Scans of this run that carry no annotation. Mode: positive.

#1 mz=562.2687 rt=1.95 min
86.0960 : 72; 129.1005 : 29; 173.1307 : 33; 197.1298 : 60; 213.1256 : 29; 244.1316 : 46; 249.0721 : 34; 296.1984 : 76; 348.1426 : 41; 356.1317 : 85; 441.2232 : 38; 544.2424 : 36; 560.2881 : 54; 562.2686 : 100

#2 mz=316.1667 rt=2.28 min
86.0960 : 7; 104.0530 : 19; 112.0871 : 12; 183.1246 : 11; 183.1495 : 6; 188.0950 : 20; 200.1512 : 16; 201.1245 : 11; 213.0891 : 9; 227.1143 : 6; 229.1557 : 41; 255.1096 : 6; 272.1366 : 100; 273.1400 : 12

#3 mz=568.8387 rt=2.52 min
84.0811 : 3; 86.0960 : 5; 115.0872 : 4; 129.1022 : 8; 133.0616 : 4; 197.1303 : 3; 198.1252 : 7; 213.0880 : 8; 226.1198 : 22; 230.1146 : 100; 231.1175 : 11; 339.2038 : 8; 468.2464 : 6

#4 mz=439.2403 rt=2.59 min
86.0861 : 31; 116.0568 : 16; 183.1281 : 44; 184.1320 : 5; 211.1197 : 100; 212.1226 : 10; 229.1285 : 38; 230.1308 : 4; 296.1998 : 4; 324.1905 : 59; 325.1935 : 9; 326.1698 : 34; 327.1729 : 4; 439.2404 : 75

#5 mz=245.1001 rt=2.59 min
86.0857 : 2; 98.0484 : 9; 103.0411 : 2; 120.0664 : 53; 121.0681 : 3; 137.0545 : 2; 153.0478 : 4; 154.0555 : 33; 155.0579 : 2; 172.0924 : 4; 217.1085 : 7; 245.1005 : 100

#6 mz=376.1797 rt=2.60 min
86.0854 : 6; 116.0576 : 3; 120.0668 : 35; 121.0702 : 4; 183.1283 : 3; 185.1406 : 3; 217.1091 : 21; 229.1285 : 100; 230.1311 : 8; 245.1009 : 20; 376.1790 : 36

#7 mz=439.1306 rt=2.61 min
86.0647 : 31; 116.0280 : 18; 183.0825 : 47; 184.0848 : 5; 211.0671 : 100; 212.0701 : 10; 213.0806 : 5; 229.0712 : 38; 230.0742 : 4; 324.1099 : 58; 325.1132 : 11; 326.0877 : 36; 327.0897 : 5; 439.1305 : 74

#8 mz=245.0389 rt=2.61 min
98.0232 : 10; 103.0172 : 2; 120.0370 : 52; 121.0398 : 4; 125.0223 : 2; 131.0016 : 2; 153.0077 : 3; 154.0179 : 29; 155.0190 : 2; 172.0488 : 4; 217.0547 : 10; 245.0389 : 100

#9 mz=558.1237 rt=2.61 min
171.0863 : 4; 263.0428 : 28; 264.0453 : 4; 360.0599 : 100; 361.0627 : 22

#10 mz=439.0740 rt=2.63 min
86.0534 : 52; 98.0119 : 8; 116.0126 : 29; 125.9936 : 6; 183.0585 : 60; 184.0606 : 7; 211.0398 : 100; 212.0423 : 12; 213.0537 : 7; 229.0416 : 47; 324.0678 : 53; 325.0710 : 6; 326.0468 : 40; 439.0735 : 78

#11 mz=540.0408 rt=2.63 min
86.0532 : 27; 141.0335 : 9; 155.0412 : 13; 183.0235 : 9; 183.0586 : 21; 200.0407 : 59; 201.0293 : 10; 211.0406 : 10; 215.0327 : 100; 216.0352 : 11; 228.0222 : 15; 308.0445 : 12; 316.0307 : 10; 409.0410 : 8

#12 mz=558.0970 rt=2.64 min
171.0785 : 4; 263.0304 : 24; 264.0335 : 3; 360.0429 : 100; 361.0454 : 21

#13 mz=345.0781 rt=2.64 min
86.0606 : 26; 110.0255 : 100; 111.0277 : 8; 116.0223 : 35; 138.0105 : 7; 165.9939 : 10; 178.0605 : 33; 183.0744 : 8; 223.0629 : 51; 224.0653 : 6; 229.0600 : 61; 230.0638 : 6; 251.0474 : 74; 252.0481 : 7

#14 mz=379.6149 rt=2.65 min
84.0241 : 25; 102.0295 : 42; 118.0573 : 100; 120.0507 : 40; 143.0828 : 62; 171.0712 : 44; 183.0679 : 16; 199.0590 : 26; 217.0804 : 84; 227.0469 : 51; 229.0622 : 33; 245.0687 : 69; 268.1004 : 49; 344.0976 : 68

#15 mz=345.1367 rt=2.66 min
86.0753 : 25; 110.0441 : 100; 111.0455 : 6; 116.0426 : 35; 138.0332 : 6; 166.0196 : 8; 178.0907 : 34; 183.1056 : 9; 206.0790 : 6; 223.1014 : 57; 229.0987 : 60; 230.1005 : 7; 251.0889 : 86; 252.0917 : 13

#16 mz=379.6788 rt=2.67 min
84.0380 : 21; 102.0463 : 58; 118.0777 : 98; 120.0723 : 46; 143.1069 : 78; 171.1004 : 56; 183.0980 : 22; 199.0907 : 29; 217.1173 : 100; 227.0853 : 74; 229.0998 : 40; 245.1100 : 97; 268.1463 : 56; 344.1557 : 61

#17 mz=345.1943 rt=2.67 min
86.0895 : 28; 110.0624 : 100; 111.0652 : 7; 116.0622 : 37; 138.0555 : 9; 178.1207 : 29; 183.1356 : 10; 217.1350 : 9; 223.1387 : 48; 229.1378 : 75; 230.1410 : 11; 234.1058 : 6; 251.1310 : 90; 252.1330 : 8

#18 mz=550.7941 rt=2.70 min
127.0873 : 6; 133.0616 : 5; 136.0762 : 28; 155.0822 : 19; 183.1496 : 8; 213.0880 : 8; 217.1351 : 12; 230.1149 : 100; 231.1179 : 11; 235.1453 : 16; 245.1295 : 9; 263.1408 : 8; 337.2248 : 12; 365.2203 : 17

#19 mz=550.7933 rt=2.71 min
120.0804 : 7; 127.0865 : 7; 136.0762 : 34; 155.0822 : 27; 183.1501 : 12; 213.0879 : 12; 217.1339 : 18; 230.1145 : 100; 231.1173 : 13; 235.1454 : 17; 245.1292 : 11; 263.1389 : 11; 337.2245 : 13; 365.2191 : 20

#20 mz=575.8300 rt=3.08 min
86.0955 : 27; 98.0950 : 41; 116.0688 : 21; 120.0802 : 55; 126.0551 : 17; 197.1680 : 34; 217.1302 : 20; 225.1633 : 41; 227.0977 : 21; 229.1561 : 29; 342.1840 : 26; 344.1819 : 100; 345.1879 : 21; 455.2668 : 40

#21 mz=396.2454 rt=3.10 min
140.1082 : 15; 169.0824 : 11; 185.1078 : 28; 212.1195 : 100; 213.1221 : 20; 223.0906 : 20; 229.1543 : 80; 230.1592 : 19; 240.1120 : 8; 253.2280 : 13; 280.1777 : 9; 325.2019 : 10; 353.1990 : 45; 354.2073 : 16

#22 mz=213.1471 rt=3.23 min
79.0586 : 8; 86.0452 : 11; 86.0975 : 6; 87.0955 : 8; 93.0655 : 9; 114.0909 : 10; 124.0674 : 7; 151.0399 : 9; 163.0196 : 7; 185.0690 : 8; 190.0705 : 8; 192.9995 : 8; 201.0481 : 9; 213.1486 : 100

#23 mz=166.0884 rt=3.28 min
84.9592 : 18; 107.0511 : 9; 120.0798 : 100; 120.1007 : 9; 121.0782 : 10; 123.0425 : 9; 124.0876 : 25; 131.0496 : 6; 135.0940 : 6; 139.1087 : 7; 143.9970 : 7; 149.1146 : 10; 162.0116 : 8; 166.0877 : 45

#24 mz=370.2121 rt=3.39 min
86.0955 : 14; 160.0517 : 23; 178.0617 : 64; 179.0652 : 11; 183.1478 : 21; 188.0449 : 12; 206.0573 : 44; 207.0617 : 7; 229.1547 : 57; 230.1544 : 10; 273.1352 : 100; 274.1425 : 19; 301.1291 : 63; 302.1304 : 9

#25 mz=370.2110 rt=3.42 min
86.0960 : 13; 160.0549 : 5; 178.0618 : 36; 183.1493 : 16; 188.0473 : 10; 206.0602 : 31; 211.1462 : 12; 229.1557 : 66; 230.1593 : 17; 246.1192 : 6; 255.1156 : 6; 273.1356 : 70; 301.1321 : 100; 302.1335 : 6

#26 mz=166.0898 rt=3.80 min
84.9394 : 12; 84.9570 : 76; 102.0576 : 15; 102.9402 : 12; 107.0822 : 12; 120.0800 : 100; 121.0704 : 16; 123.0947 : 29; 124.0892 : 22; 125.0843 : 11; 129.1018 : 12; 135.0832 : 14; 139.1158 : 17; 149.0689 : 22

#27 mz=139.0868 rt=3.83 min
83.0862 : 7; 92.0479 : 5; 100.9441 : 6; 109.0707 : 11; 110.0750 : 14; 121.0736 : 41; 122.0582 : 11; 139.0851 : 100

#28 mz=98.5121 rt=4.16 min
78.0001 : 10; 87.0046 : 100; 88.0224 : 13; 90.9513 : 14; 96.0101 : 49

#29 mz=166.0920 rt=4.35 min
84.9595 : 46; 116.9879 : 12; 120.0800 : 88; 121.0833 : 16; 122.0836 : 19; 123.0941 : 16; 124.0882 : 100; 125.9859 : 14; 134.0826 : 11; 141.1041 : 11; 143.9986 : 19; 148.0878 : 18; 149.0641 : 17; 149.0851 : 12

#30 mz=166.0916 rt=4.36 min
84.9585 : 7; 97.9908 : 12; 102.9716 : 14; 107.0482 : 9; 108.0537 : 6; 120.0802 : 100; 120.1209 : 6; 124.0883 : 35; 125.9813 : 8; 130.0500 : 5; 131.0685 : 8; 133.9314 : 7; 154.0856 : 6; 156.0123 : 7

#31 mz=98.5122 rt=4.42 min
81.9356 : 11; 87.0048 : 100; 88.8803 : 8; 88.9090 : 9; 96.0101 : 58

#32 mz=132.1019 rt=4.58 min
86.0951 : 100; 87.1004 : 12; 114.9589 : 4; 132.1042 : 51

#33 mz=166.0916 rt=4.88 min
84.0502 : 13; 84.9596 : 81; 97.9912 : 10; 102.9726 : 11; 105.0324 : 12; 109.0784 : 10; 120.0806 : 100; 121.0842 : 9; 124.0871 : 68; 125.0745 : 11; 129.1028 : 11; 140.0877 : 13; 149.0820 : 10; 155.0672 : 17

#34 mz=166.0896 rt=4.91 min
83.0587 : 8; 84.9591 : 20; 102.9722 : 9; 103.0532 : 11; 109.1000 : 7; 120.0814 : 100; 121.0832 : 9; 124.0881 : 46; 126.0711 : 16; 129.0866 : 9; 135.0942 : 8; 145.0507 : 14; 148.0885 : 9; 149.0590 : 8

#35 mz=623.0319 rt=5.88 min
243.9428 : 31; 245.9402 : 92; 246.9232 : 33; 247.9305 : 52; 309.9528 : 25; 311.9470 : 30; 331.9546 : 36; 351.9600 : 25; 393.9718 : 40; 455.9839 : 35; 475.9940 : 33; 540.0062 : 59; 558.0142 : 35; 623.0363 : 100

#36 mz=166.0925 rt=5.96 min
84.9566 : 10; 93.0703 : 3; 102.0380 : 6; 103.0535 : 12; 109.0245 : 4; 120.0816 : 100; 124.0876 : 61; 125.0578 : 4; 125.0827 : 5; 131.0470 : 10; 143.9960 : 3; 147.0927 : 4; 149.0273 : 4; 166.0944 : 34

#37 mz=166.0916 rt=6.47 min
80.9490 : 5; 90.0530 : 5; 107.0572 : 5; 118.0639 : 5; 120.0796 : 100; 121.0764 : 5; 124.0863 : 66; 125.0727 : 13; 142.1087 : 5; 148.0858 : 5; 149.0559 : 5; 150.1017 : 6; 152.0621 : 5; 166.0955 : 62

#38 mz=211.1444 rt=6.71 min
86.0965 : 18; 88.0346 : 6; 98.0600 : 7; 114.0912 : 9; 125.0740 : 8; 138.1241 : 7; 154.0693 : 8; 156.1619 : 6; 166.1169 : 8; 168.0762 : 8; 169.0802 : 6; 174.0887 : 7; 194.0795 : 8; 211.1429 : 100

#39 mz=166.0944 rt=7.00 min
84.0415 : 7; 84.0811 : 5; 107.0438 : 5; 107.0635 : 5; 110.0848 : 5; 120.0503 : 7; 120.0801 : 94; 121.0641 : 5; 121.0840 : 6; 124.0875 : 57; 125.0714 : 17; 148.1038 : 4; 149.0806 : 9; 166.0945 : 100

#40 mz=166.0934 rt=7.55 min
83.0572 : 5; 86.0949 : 5; 120.0804 : 73; 123.0797 : 4; 124.0488 : 4; 124.0871 : 100; 125.0811 : 8; 125.1009 : 6; 126.0677 : 5; 131.0479 : 8; 148.0907 : 13; 149.0285 : 4; 149.0634 : 11; 166.0972 : 74

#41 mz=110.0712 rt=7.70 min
106.0167 : 15; 110.0703 : 100

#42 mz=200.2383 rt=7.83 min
80.9496 : 10; 85.0395 : 7; 86.0978 : 6; 97.1036 : 7; 99.0575 : 6; 110.0732 : 5; 114.0920 : 5; 130.0520 : 7; 133.0321 : 5; 153.9586 : 7; 156.1033 : 6; 160.0992 : 5; 183.1139 : 7; 200.2411 : 100

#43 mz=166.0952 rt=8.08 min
75.0285 : 4; 83.0587 : 3; 107.0518 : 3; 120.0580 : 4; 120.0811 : 59; 121.0865 : 8; 124.0575 : 3; 124.0863 : 76; 125.0728 : 18; 131.0506 : 3; 148.0808 : 3; 149.0818 : 3; 151.0740 : 5; 166.0977 : 100

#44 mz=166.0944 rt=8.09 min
80.9484 : 5; 83.0557 : 3; 107.0650 : 6; 109.0740 : 3; 118.0736 : 4; 120.0536 : 4; 120.0799 : 55; 123.0951 : 5; 124.0867 : 67; 125.0746 : 10; 131.0504 : 4; 147.0490 : 5; 148.0504 : 3; 166.0978 : 100

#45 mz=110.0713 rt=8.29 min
87.0060 : 11; 93.9531 : 4; 96.0108 : 7; 98.0052 : 10; 106.0101 : 16; 107.0143 : 13; 110.0694 : 100

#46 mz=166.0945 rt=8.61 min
80.9496 : 2; 107.0594 : 5; 109.0753 : 4; 120.0802 : 50; 121.0877 : 8; 123.0967 : 2; 124.0860 : 70; 125.0756 : 10; 127.1261 : 3; 135.0525 : 2; 148.0895 : 6; 149.0709 : 5; 166.0979 : 100

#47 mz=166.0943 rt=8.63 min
81.0407 : 4; 84.0509 : 4; 96.0784 : 3; 98.0589 : 3; 103.0532 : 6; 107.0554 : 4; 120.0813 : 85; 121.0816 : 8; 124.0877 : 72; 125.0709 : 10; 126.0615 : 4; 131.0479 : 5; 148.0872 : 13; 166.0966 : 100

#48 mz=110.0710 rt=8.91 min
82.9887 : 8; 110.0718 : 100

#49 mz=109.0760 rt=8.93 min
96.8729 : 3; 109.0756 : 100

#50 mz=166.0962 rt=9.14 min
80.9476 : 3; 84.0359 : 2; 84.0488 : 2; 97.0753 : 3; 103.0537 : 8; 107.0573 : 4; 108.0415 : 2; 120.0800 : 58; 124.0881 : 67; 125.0746 : 8; 148.0854 : 6; 149.0620 : 7; 166.0965 : 100

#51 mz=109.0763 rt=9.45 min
107.0767 : 5; 109.0753 : 100

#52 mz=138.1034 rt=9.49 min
80.9473 : 21; 97.0773 : 4; 120.0558 : 10; 122.0706 : 5; 122.0989 : 8; 123.0878 : 7; 138.1051 : 100

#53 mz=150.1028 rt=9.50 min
80.9374 : 7; 80.9469 : 6; 82.9449 : 15; 90.9705 : 7; 109.0765 : 6; 110.0587 : 7; 133.0739 : 10; 134.0700 : 12; 150.1067 : 100

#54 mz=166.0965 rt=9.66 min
84.0441 : 3; 96.9168 : 4; 107.0652 : 4; 120.0803 : 62; 121.0780 : 4; 122.0691 : 5; 124.0857 : 90; 125.0827 : 14; 125.9691 : 4; 127.0484 : 4; 141.0682 : 4; 148.0905 : 8; 149.1049 : 4; 166.0964 : 100

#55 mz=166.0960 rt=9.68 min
100.0349 : 3; 103.0534 : 6; 107.0503 : 5; 120.0795 : 48; 121.0970 : 4; 122.0569 : 4; 122.0807 : 3; 123.0934 : 3; 124.0887 : 89; 125.0731 : 7; 125.0904 : 10; 138.1039 : 3; 149.0625 : 5; 166.0975 : 100

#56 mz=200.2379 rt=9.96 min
82.9308 : 34; 105.0711 : 100; 139.1076 : 60; 140.1528 : 54; 157.0368 : 80; 158.0926 : 74; 161.0947 : 60; 164.9297 : 69; 194.9925 : 60

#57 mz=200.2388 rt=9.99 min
84.0456 : 9; 121.0848 : 12; 130.0569 : 14; 144.9268 : 13; 145.0769 : 9; 150.9704 : 9; 158.0512 : 6; 159.0674 : 12; 159.0935 : 18; 161.9941 : 10; 186.0883 : 10; 186.1105 : 7; 200.2351 : 100

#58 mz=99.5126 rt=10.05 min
79.9955 : 4; 82.9963 : 4; 84.9485 : 5; 87.0049 : 20; 88.0038 : 60; 89.0035 : 3; 90.9477 : 5; 96.0087 : 34; 97.0093 : 100; 98.0087 : 14

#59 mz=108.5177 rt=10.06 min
77.9992 : 5; 86.0068 : 4; 87.0042 : 100; 95.0108 : 9; 96.0094 : 73; 97.0102 : 6; 98.0122 : 4; 105.0160 : 9; 106.0166 : 6

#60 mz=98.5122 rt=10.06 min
77.9992 : 5; 78.9634 : 4; 82.9953 : 3; 86.0043 : 11; 87.0041 : 100; 88.0037 : 38; 89.9643 : 5; 90.9487 : 6; 92.9481 : 4; 96.0093 : 81; 97.0093 : 58

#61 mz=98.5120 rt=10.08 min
77.9993 : 6; 86.0067 : 5; 87.0041 : 89; 90.9485 : 6; 95.0120 : 3; 96.0092 : 100; 97.0100 : 20

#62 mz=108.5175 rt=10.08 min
77.9990 : 6; 86.0065 : 17; 87.0040 : 100; 95.0118 : 7; 96.0092 : 95; 99.9483 : 3; 105.0142 : 10

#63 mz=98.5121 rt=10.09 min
77.9989 : 8; 86.0060 : 4; 87.0040 : 100; 95.0117 : 5; 96.0093 : 89; 97.0097 : 11

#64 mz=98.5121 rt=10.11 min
77.9982 : 8; 86.0073 : 6; 87.0041 : 100; 90.9470 : 4; 96.0093 : 92; 97.0090 : 8

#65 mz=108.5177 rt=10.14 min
77.9980 : 9; 86.0062 : 9; 87.0040 : 100; 95.0121 : 5; 96.0095 : 69; 99.9494 : 3; 105.0137 : 10

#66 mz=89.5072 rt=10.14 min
77.9990 : 6; 86.0061 : 5; 87.0042 : 100

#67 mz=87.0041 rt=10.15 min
74.9768 : 13; 76.9992 : 41; 87.0041 : 100

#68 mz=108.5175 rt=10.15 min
77.9986 : 7; 86.0070 : 12; 87.0044 : 100; 95.0113 : 5; 96.0096 : 72; 99.9489 : 4; 105.0159 : 5

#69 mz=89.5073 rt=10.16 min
77.9988 : 6; 86.0068 : 4; 87.0041 : 100; 88.0055 : 3

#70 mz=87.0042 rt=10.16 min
77.0008 : 36; 78.9891 : 22; 81.9995 : 21; 85.0041 : 15; 87.0041 : 100

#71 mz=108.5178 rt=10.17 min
77.9984 : 8; 86.0061 : 9; 87.0039 : 100; 95.0120 : 10; 96.0091 : 68; 105.0147 : 10

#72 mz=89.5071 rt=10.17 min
77.9985 : 6; 86.0063 : 7; 87.0042 : 100

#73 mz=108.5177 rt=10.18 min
77.9981 : 8; 86.0072 : 8; 87.0043 : 100; 95.0119 : 7; 96.0095 : 78; 99.9482 : 4; 105.0155 : 8

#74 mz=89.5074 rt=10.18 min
77.9979 : 9; 86.0062 : 6; 87.0042 : 100

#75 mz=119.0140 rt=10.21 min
76.9304 : 16; 87.0043 : 15; 90.9479 : 9; 94.9412 : 22; 96.0085 : 49; 96.9440 : 11; 97.0149 : 18; 98.9321 : 12; 99.0092 : 10; 105.0134 : 9; 108.0231 : 18; 109.0212 : 10; 112.9818 : 15; 113.9644 : 100

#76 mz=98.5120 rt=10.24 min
77.9992 : 10; 86.0069 : 3; 87.0042 : 100; 90.9491 : 5; 95.0122 : 6; 96.0092 : 81; 97.0087 : 10

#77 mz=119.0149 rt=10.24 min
74.9556 : 8; 76.9344 : 17; 85.0104 : 12; 89.0031 : 8; 91.9623 : 8; 94.0091 : 9; 96.0091 : 100; 96.0671 : 9; 105.0146 : 15; 106.0191 : 8; 107.0201 : 9; 112.9780 : 17; 113.9640 : 80; 114.9755 : 10

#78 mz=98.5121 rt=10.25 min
77.9994 : 5; 87.0043 : 92; 95.0116 : 3; 96.0092 : 100; 97.0105 : 6

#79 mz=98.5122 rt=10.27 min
77.9993 : 5; 86.0069 : 4; 87.0039 : 98; 88.0037 : 5; 95.0123 : 4; 96.0095 : 100; 97.0122 : 7

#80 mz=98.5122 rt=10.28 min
77.9979 : 6; 86.0054 : 3; 87.0041 : 100; 90.9486 : 5; 96.0095 : 88; 97.0098 : 3

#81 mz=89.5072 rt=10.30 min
78.0000 : 7; 86.0062 : 4; 87.0042 : 100

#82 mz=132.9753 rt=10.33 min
85.9444 : 14; 86.0971 : 59; 88.0095 : 12; 90.9041 : 31; 90.9467 : 35; 92.8995 : 14; 100.9439 : 31; 107.9506 : 12; 108.0084 : 13; 111.0220 : 19; 112.0226 : 21; 113.9645 : 100; 119.0143 : 11; 121.0218 : 11

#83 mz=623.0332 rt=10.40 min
212.9154 : 26; 241.9481 : 26; 243.9397 : 33; 245.9381 : 79; 246.9213 : 31; 247.9352 : 44; 269.9378 : 28; 290.9257 : 31; 331.9553 : 37; 393.9731 : 42; 413.9769 : 28; 477.9902 : 38; 540.0062 : 45; 623.0326 : 100

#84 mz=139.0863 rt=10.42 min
90.9482 : 13; 96.9765 : 10; 108.0546 : 8; 108.9654 : 8; 109.0722 : 21; 110.0732 : 8; 110.9630 : 8; 111.9777 : 12; 116.9718 : 14; 119.9365 : 10; 121.0823 : 15; 126.9745 : 9; 129.9755 : 15; 139.0851 : 100

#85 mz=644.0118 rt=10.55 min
143.0372 : 11; 156.9664 : 11; 175.9706 : 10; 284.9295 : 9; 319.0461 : 9; 387.7771 : 10; 417.1100 : 11; 455.8000 : 10; 470.1431 : 13; 486.3493 : 13; 538.2091 : 16; 558.9955 : 13; 578.0647 : 10; 644.0125 : 100

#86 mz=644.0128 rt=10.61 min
300.9318 : 8; 305.8793 : 6; 322.8181 : 8; 345.9278 : 6; 426.3561 : 8; 431.0693 : 8; 486.0740 : 7; 488.9203 : 11; 507.0690 : 11; 525.2055 : 7; 531.9970 : 9; 548.3616 : 8; 552.4071 : 12; 644.0132 : 100

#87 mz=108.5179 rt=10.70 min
77.9996 : 17; 86.0072 : 6; 87.0041 : 100; 87.0545 : 3; 87.0770 : 3; 90.9897 : 6; 95.0117 : 6; 96.0095 : 95; 98.0120 : 4; 105.0165 : 6; 106.0148 : 4

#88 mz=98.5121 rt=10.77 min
74.9347 : 6; 86.0072 : 7; 87.0045 : 100; 87.0878 : 6; 88.0258 : 7; 96.0092 : 49; 97.0116 : 8

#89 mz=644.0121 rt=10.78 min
229.9153 : 10; 243.0113 : 9; 264.9472 : 9; 317.8566 : 7; 320.0699 : 7; 365.8723 : 10; 377.4598 : 8; 382.7070 : 7; 392.7910 : 8; 439.8831 : 7; 515.8472 : 8; 522.8431 : 13; 602.0352 : 9; 644.0079 : 100

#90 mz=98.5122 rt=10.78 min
77.9952 : 4; 86.0138 : 5; 87.0041 : 100; 87.0323 : 6; 90.9481 : 9; 95.0093 : 9; 96.0092 : 65

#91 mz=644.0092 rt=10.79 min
274.9761 : 12; 420.8787 : 22; 462.7116 : 11; 464.6528 : 11; 509.9156 : 12; 513.3773 : 17; 516.0335 : 12; 553.0086 : 13; 559.3102 : 20; 571.0298 : 13; 597.0705 : 13; 622.9637 : 12; 642.3389 : 13; 644.0170 : 100

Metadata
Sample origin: Escherichia coli
Acquired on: maXis 4G
Preparation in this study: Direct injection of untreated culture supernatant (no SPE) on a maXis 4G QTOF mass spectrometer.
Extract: untreated, no SPE
Setting: American Gut bloom isolates
Method: direct injection, maXis 4G
Material: culture supernatant
Dataset: AMG Bloom Attack untreated supernatant
